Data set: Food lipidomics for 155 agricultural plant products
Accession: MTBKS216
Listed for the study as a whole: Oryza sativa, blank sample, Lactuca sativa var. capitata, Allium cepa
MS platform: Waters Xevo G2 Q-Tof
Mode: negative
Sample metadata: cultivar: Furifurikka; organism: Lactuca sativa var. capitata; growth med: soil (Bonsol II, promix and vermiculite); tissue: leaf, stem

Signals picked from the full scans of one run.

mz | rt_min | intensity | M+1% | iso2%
937.5334 | 6.32 | 5.9e2 | - | -
673.4778 | 6.32 | 2.9e2 | - | -
691.4319 | 6.32 | 2.6e2 | - | -
862.6804 | 6.32 | 2.6e2 | - | -
142.8814 | 6.32 | 2.1e2 | - | -
320.7190 | 6.32 | 1.7e2 | - | -
106.0411 | 6.33 | 4.0e2 | - | -
195.8093 | 6.33 | 2.9e2 | - | -
727.6826 | 6.33 | 1.8e2 | - | -
870.6236 | 6.33 | 4.0e2 | - | -
826.6141 | 6.33 | 2.2e2 | - | -
829.6339 | 6.34 | 3.8e2 | - | -
716.6305 | 6.34 | 3.3e2 | - | -
829.6562 | 6.34 | 3.3e2 | - | -
773.6713 | 6.35 | 7.1e2 | - | -
911.6968 | 6.35 | 6.6e2 | 66 | -
828.6408 | 6.35 | 4.6e2 | - | -
726.6609 | 6.35 | 4.0e2 | - | -
757.6675 | 6.35 | 4.7e2 | - | -
124.0542 | 6.35 | 2.9e2 | - | -
710.6618 | 6.35 | 5.6e2 | - | -
1199.8392 | 6.35 | 4.4e2 | 57 | 37
711.6796 | 6.35 | 3.0e2 | - | -
904.6555 | 6.35 | 2.8e2 | - | -
802.5620 | 6.35 | 2.2e2 | - | -
774.6642 | 6.36 | 4.2e2 | - | -
1056.7843 | 6.36 | 3.4e2 | - | -
1055.7567 | 6.36 | 2.2e2 | - | -
902.6713 | 6.36 | 1.7e2 | - | -
828.6558 | 6.36 | 3.7e2 | - | -
324.7179 | 6.36 | 1.9e2 | - | -
670.4564 | 6.37 | 2.5e2 | - | -
793.4117 | 6.37 | 2.4e2 | - | -
575.5235 | 6.37 | 2.1e2 | - | -
672.4679 | 6.37 | 5.2e2 | - | -
485.2773 | 6.37 | 1.9e2 | - | -
951.5159 | 6.37 | 1.8e2 | - | -
144.8843 | 6.37 | 3.0e2 | - | -
952.4924 | 6.37 | 2.7e2 | - | -
127.0491 | 6.38 | 2.5e2 | - | -
